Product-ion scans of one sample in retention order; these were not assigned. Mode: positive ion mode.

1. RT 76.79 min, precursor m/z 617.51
283.353 25
357.929 58
416.150 41
435.445 20
460.426 22
526.471 19
549.225 23
550.202 28
557.616 28
571.722 28
581.186 18
598.222 29
599.652 100
600.449 40

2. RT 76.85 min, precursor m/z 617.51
177.088 20
311.941 16
312.954 11
357.051 16
358.997 11
417.292 14
460.523 16
525.508 13
549.219 30
571.445 16
593.326 13
599.630 100
606.229 14
608.106 12

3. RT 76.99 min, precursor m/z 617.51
247.258 14
417.366 28
418.316 29
473.341 12
549.453 53
557.549 10
561.664 21
566.079 12
572.597 18
573.510 13
593.148 12
599.683 100
600.500 26
604.201 12

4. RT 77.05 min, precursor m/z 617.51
239.135 33
245.288 13
283.129 13
371.300 17
416.326 14
418.235 13
439.362 22
453.339 16
489.885 12
524.880 29
572.344 20
573.907 16
599.608 100
607.176 14

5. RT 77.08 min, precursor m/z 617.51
328.243 19
415.147 30
418.174 48
481.277 35
533.091 18
549.309 16
554.408 25
567.719 37
572.123 17
572.811 21
573.525 23
589.454 17
599.659 100
600.541 37

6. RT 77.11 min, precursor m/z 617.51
257.103 44
359.872 28
416.378 55
417.328 65
461.423 27
504.349 37
547.872 33
549.988 37
559.448 39
571.094 45
572.441 38
599.730 100
600.567 42
608.155 41

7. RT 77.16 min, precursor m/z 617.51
189.108 19
350.306 37
416.269 21
427.277 19
464.147 23
481.188 48
481.832 25
567.816 28
572.935 25
581.735 27
591.248 28
592.153 33
599.737 100
600.509 46

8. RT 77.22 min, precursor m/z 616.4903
269.976 16
395.706 20
405.354 20
417.324 25
463.528 30
497.356 21
549.922 39
557.299 34
571.518 31
572.390 16
592.130 18
599.415 100
600.302 75
606.108 15

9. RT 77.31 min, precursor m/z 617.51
235.257 31
277.166 39
357.206 85
359.113 43
362.179 35
417.400 35
467.447 31
505.338 49
549.435 69
554.505 33
559.429 31
576.425 37
599.710 100
600.950 72

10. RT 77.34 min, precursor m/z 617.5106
281.225 31
312.290 41
447.374 33
448.673 30
476.670 37
479.285 65
514.195 37
543.665 70
549.458 91
550.237 35
563.532 30
572.872 38
599.386 98
600.409 100

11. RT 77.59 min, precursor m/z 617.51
279.191 21
416.323 20
459.285 20
482.277 28
505.373 22
529.624 19
549.281 72
551.234 20
593.161 25
596.319 30
599.192 100
600.216 35
601.156 29
609.477 19

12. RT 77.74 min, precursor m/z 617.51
220.068 24
273.183 31
357.132 23
444.526 21
481.878 35
533.482 21
549.391 59
571.092 27
571.718 18
572.390 18
597.383 19
599.521 80
600.609 100
606.255 38

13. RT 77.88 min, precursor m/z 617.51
279.290 29
316.305 22
339.272 22
417.307 62
418.352 40
460.350 40
479.961 23
501.769 26
508.617 35
531.471 39
554.613 26
571.309 36
572.379 57
599.645 100

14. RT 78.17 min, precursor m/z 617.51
178.133 54
335.806 40
407.399 36
531.520 41
536.451 38
549.981 55
557.634 63
573.820 59
580.525 43
582.550 48
596.222 63
599.483 62
600.920 100
603.231 40

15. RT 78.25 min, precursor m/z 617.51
180.975 29
217.134 27
277.210 28
340.789 36
417.406 30
489.562 78
525.654 34
549.885 31
567.587 48
571.495 47
575.205 32
597.130 31
599.312 100
600.557 90

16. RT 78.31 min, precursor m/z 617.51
416.342 28
418.393 21
424.146 18
431.418 18
491.318 16
515.373 18
554.306 19
567.693 23
571.769 18
579.280 17
594.250 16
599.589 100
600.608 44
603.169 16

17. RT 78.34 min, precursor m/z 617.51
177.140 13
266.276 13
273.193 16
305.323 17
339.392 10
393.185 16
449.541 9
481.296 26
554.439 14
558.281 10
559.325 11
572.235 26
599.377 100
612.184 14

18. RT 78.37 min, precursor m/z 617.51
279.178 55
322.946 27
339.411 23
388.405 31
407.291 42
449.688 46
524.929 25
560.603 36
565.717 19
567.779 20
586.743 20
599.784 100
600.664 23
602.124 21

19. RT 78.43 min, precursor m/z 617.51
263.317 54
283.217 30
417.325 31
418.195 61
457.408 43
481.115 31
489.427 50
495.428 33
533.223 29
567.626 47
571.369 68
574.629 36
599.401 100
600.403 90

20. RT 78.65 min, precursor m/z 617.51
220.783 20
245.204 30
298.189 23
333.360 34
416.322 24
417.309 19
418.316 21
481.715 35
493.602 26
515.191 23
588.203 23
597.114 39
599.826 100
601.093 45

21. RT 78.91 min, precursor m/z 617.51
370.193 28
414.977 21
418.299 39
421.429 40
426.411 22
431.179 69
449.351 28
512.434 22
531.449 20
536.628 27
549.738 36
599.191 100
600.218 47
603.267 40

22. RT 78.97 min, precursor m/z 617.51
189.143 23
353.292 28
360.028 24
361.413 27
415.422 40
549.334 21
550.004 23
559.579 21
581.462 22
589.676 23
594.216 24
599.516 100
601.833 23
608.315 19

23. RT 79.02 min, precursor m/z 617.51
250.127 18
285.111 14
309.231 20
417.361 53
418.370 27
549.746 22
555.776 12
561.468 28
565.670 14
599.751 100
600.660 49
601.511 13
603.677 21
605.046 18

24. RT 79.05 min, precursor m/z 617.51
344.194 27
375.269 30
408.492 30
418.492 26
433.421 27
460.741 55
481.261 46
501.412 25
510.590 29
571.783 62
581.113 25
599.503 100
600.403 59
607.294 77

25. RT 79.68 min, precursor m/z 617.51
177.105 27
316.181 21
335.192 17
417.239 87
418.406 43
460.422 22
485.448 17
532.592 20
549.170 40
549.943 37
553.424 18
571.664 31
599.629 100
600.610 34

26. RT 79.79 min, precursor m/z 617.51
297.140 24
328.312 27
329.334 25
378.282 29
417.432 40
483.272 32
521.708 27
525.023 29
526.348 54
533.196 28
549.165 25
599.928 100
602.033 32
604.097 42

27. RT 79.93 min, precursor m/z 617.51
178.101 21
289.854 16
328.390 20
417.369 20
447.372 17
460.431 19
477.443 18
508.459 17
541.569 30
572.452 25
589.377 18
591.206 26
599.747 100
600.941 66

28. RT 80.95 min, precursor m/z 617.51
311.182 18
336.791 22
350.324 32
360.053 23
416.449 27
477.506 19
533.218 37
549.440 35
571.478 20
581.386 25
589.597 19
593.091 25
599.644 100
604.409 18

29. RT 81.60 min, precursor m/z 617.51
283.242 27
301.166 17
360.086 15
362.176 24
364.371 19
367.194 22
416.311 16
489.300 21
549.092 25
549.994 41
588.363 16
599.655 100
600.997 34
608.114 22

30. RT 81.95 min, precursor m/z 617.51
226.182 18
461.057 40
524.401 27
549.987 31
554.401 61
559.015 53
572.466 46
593.165 27
595.199 21
598.100 23
599.495 95
602.176 100
609.291 26
610.276 28

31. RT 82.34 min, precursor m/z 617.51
286.172 16
351.253 19
371.119 12
407.081 10
417.306 15
459.280 13
463.277 12
469.216 10
484.322 10
508.443 10
542.609 13
599.583 100
602.110 12
606.106 20

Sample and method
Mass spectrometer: LTQ Orbitrap Velos
Run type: standard
Material: diacylglycerol 34:1 standard, 1,2-regioisomer
Study: MetaboLights MTBLS462 - GNPS Lipid Data Analyzer: Novel lipid species and identification of regio-isomeric lipid species (HCD characterization and regioisomer detection)
Keywords: GNPS Metabolomics MetaboLights
